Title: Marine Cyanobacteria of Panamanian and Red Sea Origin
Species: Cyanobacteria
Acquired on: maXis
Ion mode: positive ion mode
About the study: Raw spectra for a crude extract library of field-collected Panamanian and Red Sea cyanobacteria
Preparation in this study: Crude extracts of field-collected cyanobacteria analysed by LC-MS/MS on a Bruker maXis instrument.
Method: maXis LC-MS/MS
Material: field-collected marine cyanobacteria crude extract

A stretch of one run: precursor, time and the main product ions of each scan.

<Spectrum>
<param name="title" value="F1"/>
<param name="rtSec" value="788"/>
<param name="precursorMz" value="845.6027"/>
<mzs>146.119 282.145 300.159 346.164 347.162 364.178 417.284 503.244 566.246 573.460 601.409 671.468 731.475 762.610 783.578 801.567 827.590 829.592 842.575 842.688 843.603 845.592</mzs>
<intensities>7 7 10 23 9 6 7 7 9 6 7 12 7 9 6 6 7 9 34 12 53 100</intensities>
</Spectrum>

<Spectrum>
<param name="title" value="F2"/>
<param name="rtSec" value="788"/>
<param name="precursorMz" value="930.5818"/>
<mzs>146.115 277.106 323.111 503.243 504.247 519.250 565.241 581.235 595.253 596.246 596.278 607.254 608.256 621.271 623.251 655.276 873.637 901.548 902.555 927.576 928.606 930.574</mzs>
<intensities>10 10 13 100 31 13 11 12 22 12 10 14 11 14 19 17 10 10 15 10 15 24</intensities>
</Spectrum>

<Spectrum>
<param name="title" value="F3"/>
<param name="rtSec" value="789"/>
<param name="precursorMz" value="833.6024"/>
<mzs>128.107 375.188 480.256 494.287 500.468 503.243 552.267 553.282 554.288 555.256 579.335 595.333 596.336 720.459 789.564 815.583 829.514 829.577 830.580 830.730 831.591 833.594</mzs>
<intensities>2 1 1 1 1 1 1 2 2 2 1 3 1 1 1 1 1 1 2 1 5 100</intensities>
</Spectrum>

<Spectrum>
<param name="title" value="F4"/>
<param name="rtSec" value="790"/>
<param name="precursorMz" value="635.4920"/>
<mzs>70.961 93.077 122.098 129.930 146.118 190.161 207.067 249.140 308.234 353.229 354.242 547.401 589.502 632.397 632.447 632.497 632.602 633.418 633.509 633.602 635.486</mzs>
<intensities>7 6 10 6 16 6 7 7 7 27 4 5 7 4 13 6 10 18 4 7 100</intensities>
</Spectrum>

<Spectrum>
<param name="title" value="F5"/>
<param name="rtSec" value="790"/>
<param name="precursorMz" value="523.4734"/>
<mzs>122.113 268.258 451.222 481.353 483.363 485.370 520.405 521.382 521.469 523.471</mzs>
<intensities>8 6 6 5 12 10 5 14 5 100</intensities>
</Spectrum>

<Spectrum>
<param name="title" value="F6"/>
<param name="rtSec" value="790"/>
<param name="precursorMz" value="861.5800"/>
<mzs>128.107 146.116 189.138 229.101 259.096 261.117 291.096 309.093 351.114 383.185 388.254 449.383 750.475 751.460 801.542 803.578 857.566 858.613 859.595 859.673 859.759 861.569</mzs>
<intensities>9 14 6 10 5 7 6 7 12 7 5 7 8 5 6 11 11 12 17 10 6 100</intensities>
</Spectrum>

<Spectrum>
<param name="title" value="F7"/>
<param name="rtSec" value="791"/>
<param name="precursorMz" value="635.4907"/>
<mzs>122.101 146.117 184.174 201.113 311.292 353.227 354.235 355.217 587.403 593.464 615.541 616.559 618.643 619.601 632.449 632.518 632.613 633.425 633.466 633.611 635.485</mzs>
<intensities>6 24 8 8 6 24 6 5 7 5 5 6 8 6 6 5 6 34 19 15 100</intensities>
</Spectrum>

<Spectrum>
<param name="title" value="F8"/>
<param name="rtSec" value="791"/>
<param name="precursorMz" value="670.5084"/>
<mzs>108.080 122.096 135.114 136.110 145.100 146.120 177.086 242.197 258.131 334.124 359.211 446.255 447.248 558.376 559.380 666.494 667.628 668.459 668.532 668.571 668.620 670.502</mzs>
<intensities>11 7 13 6 8 9 7 6 8 12 6 11 12 31 14 6 8 7 9 10 7 100</intensities>
</Spectrum>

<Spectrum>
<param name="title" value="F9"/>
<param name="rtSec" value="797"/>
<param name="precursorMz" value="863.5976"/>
<mzs>133.100 146.116 201.140 263.176 266.113 275.090 293.099 311.112 312.119 333.093 351.100 361.163 801.547 803.539 833.585 859.604 859.622 860.600 861.468 861.564 861.714 863.588</mzs>
<intensities>9 11 9 8 11 9 20 27 9 10 16 10 10 14 9 11 13 13 9 54 11 100</intensities>
</Spectrum>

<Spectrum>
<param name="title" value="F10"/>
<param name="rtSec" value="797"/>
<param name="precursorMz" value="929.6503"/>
<mzs>496.248 519.237 563.221 568.266 569.281 581.235 582.245 595.252 596.259 622.239 623.247 624.254 637.270 655.275 656.274 869.614 870.621 874.555 901.549 926.612 927.701 929.644</mzs>
<intensities>23 52 18 43 31 68 22 44 40 27 87 36 20 100 41 35 18 15 41 29 17 72</intensities>
</Spectrum>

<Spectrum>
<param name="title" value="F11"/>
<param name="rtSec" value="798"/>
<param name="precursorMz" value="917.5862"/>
<mzs>537.250 549.215 551.264 552.269 553.271 554.259 566.247 567.227 579.259 580.263 581.243 582.245 583.245 607.261 608.235 623.250 639.284 640.282 641.261 642.264 915.557 917.580</mzs>
<intensities>8 8 100 77 30 10 9 17 17 11 31 20 8 11 9 10 28 9 36 13 15 81</intensities>
</Spectrum>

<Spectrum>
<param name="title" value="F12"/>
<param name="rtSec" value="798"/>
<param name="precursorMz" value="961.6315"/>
<mzs>285.115 321.132 331.116 349.126 350.130 367.139 406.189 423.201 598.272 683.297 685.247 841.573 898.634 899.643 901.605 957.642 958.659 958.783 959.580 959.662 959.776 961.621</mzs>
<intensities>10 12 10 37 13 10 13 9 11 9 7 10 10 16 10 9 70 7 16 76 8 100</intensities>
</Spectrum>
